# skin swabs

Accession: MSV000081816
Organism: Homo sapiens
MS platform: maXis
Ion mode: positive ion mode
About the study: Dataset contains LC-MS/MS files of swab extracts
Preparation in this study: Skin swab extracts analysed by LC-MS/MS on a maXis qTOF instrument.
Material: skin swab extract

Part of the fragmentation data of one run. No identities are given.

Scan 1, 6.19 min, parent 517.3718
80.9490  12
89.0626  30
133.0856  63
141.0909  15
157.1029  19
162.1172  14
163.0711  12
177.1111  18
193.0452  17
229.2109  15
233.1934  25
245.1501  12
257.2291  14
277.2218  28
299.2231  18
305.1202  18
315.1807  15
324.2902  14
365.2048  16
460.1541  12
472.3404  14
500.2939  18
502.3096  18
508.3615  16
509.3015  13
514.3596  12
515.3577  101
517.3711  1000

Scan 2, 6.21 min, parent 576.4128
129.0918  270
133.0908  148
170.0883  167
177.1136  184
178.1170  258
189.1441  208
193.1652  148
221.1127  141
229.2012  134
233.1910  406
304.1123  162
307.2108  155
339.1499  184
341.1642  141
350.1619  172
408.2089  155
428.3346  200
443.7652  158
488.1328  158
489.3560  153
509.3432  191
517.3788  234
518.3784  155
532.3431  234
559.3920  236
574.4005  298
574.8505  172
576.4109  1000

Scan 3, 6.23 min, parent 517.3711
89.0591  21
133.0692  25
152.0531  33
172.1067  28
175.1071  23
177.1217  25
185.1510  31
200.1568  23
227.1996  240
228.1996  60
260.1661  29
262.0351  23
277.2254  26
293.0956  15
296.2224  22
333.1791  19
353.2601  21
378.3020  22
389.2089  21
391.2195  29
399.1013  20
457.3610  20
464.2700  16
500.2135  28
514.3351  41
515.2875  19
515.3624  36
517.3707  1000

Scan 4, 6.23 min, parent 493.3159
115.1190  132
131.1092  127
133.0865  222
149.1328  95
181.1178  101
185.1841  148
219.1259  96
227.2022  729
228.2292  98
229.2119  118
259.2242  127
281.1041  96
284.1055  96
293.1810  108
311.1964  126
341.1847  101
354.2168  117
359.2870  98
365.0428  109
395.2278  117
407.2117  120
416.1534  117
451.3152  179
451.4199  155
459.3857  102
491.0878  101
491.3035  120
493.3127  1000

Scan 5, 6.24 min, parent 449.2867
89.0590  109
93.0733  153
132.1090  209
139.0836  174
175.1382  186
188.1040  181
191.1427  107
192.1827  126
195.1229  168
208.1465  121
214.1251  130
229.2201  360
285.2187  98
287.2588  116
315.2009  98
327.9131  116
341.0204  95
345.1889  161
356.1486  126
367.1544  188
375.1729  104
393.1264  116
406.1972  170
414.1830  125
433.3329  111
434.1496  126
434.3334  126
449.2867  1000

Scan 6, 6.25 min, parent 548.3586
107.0903  33
108.8515  31
117.0874  35
147.1001  30
177.1014  50
191.1751  40
227.1919  29
228.1186  1000
229.1154  32
240.2300  38
254.2599  40
255.1442  36
263.0441  30
269.1896  37
291.2352  50
298.3355  63
325.2126  40
326.2105  30
341.2630  37
343.2278  57
366.2346  33
385.2555  31
434.9857  32
477.7796  31
489.2820  38
509.1833  30
538.5380  40
546.3762  45

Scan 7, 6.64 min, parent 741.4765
133.0872  11
134.0869  13
143.1083  10
185.0209  13
187.0863  11
205.1504  11
214.1136  19
218.1521  13
228.1089  15
233.1063  13
243.1173  13
347.1671  11
349.0244  11
354.2440  20
395.2776  13
479.2331  10
479.2591  10
590.6409  12
642.3566  11
665.2113  11
682.4198  10
737.5034  11
738.5215  24
739.1202  26
739.4210  19
739.4772  11
739.5286  22
741.4741  1000

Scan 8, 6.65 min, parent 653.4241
110.0351  13
131.1029  19
145.0828  13
161.1190  14
185.1920  11
215.0832  11
215.2016  25
218.0921  15
229.2130  16
235.1478  11
249.1418  12
249.1680  12
259.2229  13
273.2373  37
336.2379  12
414.3463  11
454.3023  12
513.3112  15
553.2894  20
554.2993  21
593.3787  21
649.4442  12
650.4605  38
650.9163  16
650.9908  17
651.4236  41
651.8975  14
653.4201  1000

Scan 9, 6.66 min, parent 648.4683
117.0403  31
129.0928  38
133.0847  116
145.1165  43
165.0955  83
177.1051  43
186.1616  39
209.0889  31
209.1124  50
221.1380  34
226.1057  42
261.2222  115
273.2392  36
305.2471  123
306.2540  56
349.2767  44
353.2059  38
383.2436  31
409.2916  38
630.7428  40
631.3923  51
631.4508  147
632.4415  34
632.4634  35
633.4625  50
645.3597  31
645.5165  38
648.4655  1000

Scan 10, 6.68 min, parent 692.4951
121.0637  28
133.0905  122
141.1586  33
159.0928  30
165.0938  37
209.1145  27
221.1347  25
261.2179  190
265.1593  54
290.1541  31
305.2507  160
306.2447  102
315.1914  41
349.2615  30
366.8509  28
367.1976  29
371.2382  29
385.1721  47
565.3436  26
611.2507  25
627.0602  26
631.4022  31
633.4482  37
675.4651  115
676.4753  35
689.3891  31
689.4601  52
692.4928  1000

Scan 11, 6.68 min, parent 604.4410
85.0976  39
87.0811  38
133.0864  112
159.1362  39
171.1661  32
177.1161  34
177.1279  37
191.1274  49
209.1152  47
261.2213  56
282.1769  36
294.2099  38
305.2475  141
306.2461  47
323.2368  34
335.2473  34
350.2770  62
447.2540  102
477.2588  38
485.3447  35
513.3419  35
558.3671  44
587.4096  269
588.4164  86
595.9016  75
602.0647  35
602.4120  51
604.4417  1000

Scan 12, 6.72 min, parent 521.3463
76.0778  17
87.0479  16
117.0876  14
123.0914  11
133.0882  46
154.9637  11
171.1776  14
177.1088  12
197.0113  14
207.0329  23
230.2334  18
239.1156  11
259.1159  12
261.0976  18
266.1654  20
299.2605  17
307.1817  11
315.2294  12
319.9987  16
421.2174  24
465.3003  19
507.3171  15
507.4323  17
518.3362  14
518.4018  11
519.3317  87
519.8333  95
521.3442  1000

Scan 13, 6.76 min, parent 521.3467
89.0601  72
101.0595  19
103.0765  27
117.0895  34
133.0872  32
135.0916  18
147.1013  27
169.0850  21
171.1730  41
177.1130  30
191.1245  22
230.1155  17
248.1685  20
307.1678  20
314.2012  17
339.2359  17
381.1811  24
382.1989  18
421.2199  22
431.2528  17
481.3562  25
489.3140  23
501.3630  25
508.9071  17
518.3861  29
519.3300  125
519.8272  62
521.3434  1000

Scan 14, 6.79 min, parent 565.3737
80.0276  26
87.0417  17
131.1098  24
133.0847  30
148.0916  19
171.1759  41
189.1094  21
205.1447  30
221.1384  18
229.2148  47
235.1400  18
258.1571  28
287.1481  18
287.2576  19
291.2519  32
317.2794  22
325.2166  18
331.2865  22
349.1822  18
361.8873  17
465.2426  41
481.3752  19
483.3314  20
519.3267  19
562.3622  170
562.4104  21
562.8674  128
565.3708  1000

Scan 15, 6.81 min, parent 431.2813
89.0637  115
133.0810  77
135.1066  77
165.0903  79
185.1826  71
188.1028  82
221.1405  107
228.1222  95
229.1278  85
241.9882  68
254.2435  123
277.2100  69
308.1779  65
309.1968  64
326.2830  78
329.1815  449
329.6866  331
330.1904  74
341.1745  101
341.2709  80
356.3032  80
359.3360  76
377.2194  79
391.2100  105
413.3136  83
415.2796  73
429.2907  116
431.2788  1000

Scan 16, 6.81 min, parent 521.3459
117.0870  22
121.0666  21
133.0886  21
141.1285  28
145.1202  21
162.1274  23
173.1186  24
191.1236  23
199.0931  26
209.1850  21
272.1824  46
273.1309  21
288.1558  20
294.2115  29
298.8899  22
300.2014  25
355.2845  32
361.2137  20
389.3239  35
423.2263  32
463.3662  20
479.3040  46
483.0708  21
518.3401  97
518.8464  44
518.9069  28
519.3586  40
521.3461  1000

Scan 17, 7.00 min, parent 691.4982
101.0676  6
177.1098  5
193.0498  8
193.1056  6
228.1152  15
229.1175  5
235.1325  6
247.1979  6
259.0978  7
310.7665  7
347.1930  6
357.1227  5
377.1113  6
390.9857  7
421.2660  6
435.3260  5
443.2718  5
451.2259  5
452.8176  5
474.4076  6
570.9120  6
598.8771  9
617.1916  5
687.9465  7
688.5400  12
689.4393  6
689.9297  6
691.4946  1000

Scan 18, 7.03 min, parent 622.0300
97.9921  45
173.0916  46
205.1439  48
215.1995  102
225.9282  44
226.9771  57
229.2179  109
235.1492  72
236.1508  50
249.1729  65
265.1659  51
287.9548  49
289.9368  59
293.2038  42
311.9561  52
317.2513  42
325.2141  53
331.9519  59
349.9601  54
351.9586  42
373.9601  49
383.1417  42
393.9709  44
455.9837  78
540.0082  74
619.7377  42
620.4066  99
622.0255  1000

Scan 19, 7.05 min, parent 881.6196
162.1365  10
166.8756  9
219.1513  9
247.2209  11
309.9752  13
357.1917  9
359.2008  9
414.3193  10
419.2365  9
462.3058  10
504.8246  9
512.3063  12
515.2884  12
522.2845  17
587.4183  10
662.8476  15
724.4413  10
753.3230  10
847.5630  12
850.8163  9
869.2687  12
870.2426  9
877.6545  14
878.6720  20
878.7103  15
879.5493  12
879.5848  14
881.6152  1000

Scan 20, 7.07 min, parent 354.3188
80.9497  178
99.0618  236
111.1135  93
113.0789  209
127.9706  96
131.0889  133
181.1384  88
184.9727  80
227.1262  133
234.0366  103
242.0518  171
251.1964  150
251.2711  141
277.0419  116
286.8503  108
313.3023  88
314.2503  156
314.7745  95
331.2631  121
331.2973  517
332.3041  120
333.0206  105
334.9050  32
335.2420  193
336.3160  113
354.3201  1000

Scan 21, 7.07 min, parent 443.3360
147.1033  110
161.1165  64
177.1741  104
185.1939  93
191.1320  119
201.1559  85
243.0952  72
248.2462  80
255.1555  48
256.1198  39
257.1875  58
272.9900  53
299.1479  54
349.3120  24
373.2033  58
400.3282  27
405.2880  58
406.3301  105
420.1766  51
424.3615  36
425.2953  55
425.3331  160
425.3657  230
429.1609  62
435.4879  45
441.3293  149
441.4020  75
443.3401  1000

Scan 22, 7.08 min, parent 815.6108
132.1105  222
141.0975  241
147.1023  374
185.1564  366
189.1469  243
203.1619  202
205.1319  227
215.1806  533
229.2182  786
230.2270  349
249.1747  316
273.2429  617
274.2443  381
291.2461  231
293.2031  219
307.2117  316
335.2779  205
353.2309  212
375.2246  248
409.2686  227
467.3115  294
525.4070  253
526.3491  248
535.4217  224
635.3781  231
692.9138  207
782.7386  224
815.6158  1000

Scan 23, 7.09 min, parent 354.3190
95.0839  75
99.0602  149
113.0788  304
113.1361  135
127.0929  133
129.0720  154
154.1001  136
170.0984  136
211.1482  73
228.1186  115
229.1249  135
265.2290  89
267.2460  131
271.2477  124
273.1037  86
288.9970  96
292.2437  87
297.2624  201
298.9603  94
313.3202  103
330.8781  91
331.3036  867
332.2425  82
332.3078  351
334.2459  100
336.3058  301
338.3370  233
354.3180  1000

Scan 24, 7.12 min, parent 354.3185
86.0460  82
96.0177  57
97.0981  95
98.9838  69
118.0341  104
141.0863  85
145.1067  95
147.0831  126
152.0928  83
155.1028  89
226.1039  118
228.1108  83
239.2089  70
261.0637  86
282.0289  42
284.0414  87
295.2746  73
303.9108  57
313.2914  267
314.2654  70
331.2616  59
331.2963  411
331.3609  89
336.3018  184
338.3474  220
339.2391  72
352.3520  104
354.3143  1000

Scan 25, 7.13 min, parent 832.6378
125.1315  55
131.1098  76
133.0858  47
134.0845  62
143.1049  95
177.1122  80
178.1183  46
191.1228  89
205.1398  49
216.1993  53
229.1238  68
229.2134  157
267.1695  101
273.2430  47
421.2867  58
435.2055  59
527.1804  47
553.3724  52
565.2950  48
619.3831  48
635.3907  387
636.3973  66
754.8500  68
756.0189  51
828.5244  68
829.5130  47
830.0569  65
832.6332  1000

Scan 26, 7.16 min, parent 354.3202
77.0055  118
99.0597  304
100.0646  141
101.0401  218
115.1415  22
115.8994  40
127.0940  110
148.0868  93
149.0951  128
149.1316  234
205.1900  116
243.1733  141
244.2127  100
291.2328  98
295.2818  98
296.8534  105
313.2947  125
331.3036  276
331.3426  115
332.3073  61
336.3011  115
338.3377  86
352.3051  45
354.3182  1000

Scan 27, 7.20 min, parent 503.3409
89.0535  67
103.0770  51
117.0550  61
133.0853  54
142.0775  51
147.1078  60
161.1158  69
164.9236  51
175.1306  78
186.1965  47
195.1289  51
228.0851  52
229.2170  169
238.1537  55
261.2135  56
263.1808  51
279.1879  52
311.3268  59
315.1833  63
320.1172  63
375.1723  60
405.1964  51
431.2350  59
487.2932  93
487.3259  54
500.8308  57
501.3770  409
503.3366  1000

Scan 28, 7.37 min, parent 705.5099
228.1203  1000
229.1247  86
497.3596  27
703.4886  52
705.5129  592

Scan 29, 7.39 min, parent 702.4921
147.0994  46
149.1216  23
219.1349  24
228.1194  1000
229.1219  76
243.2298  30
249.1712  21
396.1396  24
497.3564  30
657.3803  20
700.4655  86
700.5110  78
700.9524  26
702.4885  27

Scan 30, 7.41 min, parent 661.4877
119.0967  14
172.1158  20
185.0909  14
187.1471  16
188.0785  13
229.2196  11
233.1778  12
273.0336  11
273.1842  14
280.1729  11
327.2289  16
341.1671  13
345.2004  13
353.1672  11
353.2842  12
355.1607  11
381.1035  16
394.3103  11
459.2832  15
465.8609  11
555.3637  11
630.8438  19
650.4118  17
659.3894  14
659.4387  29
659.8696  12
659.9720  12
661.4872  1000
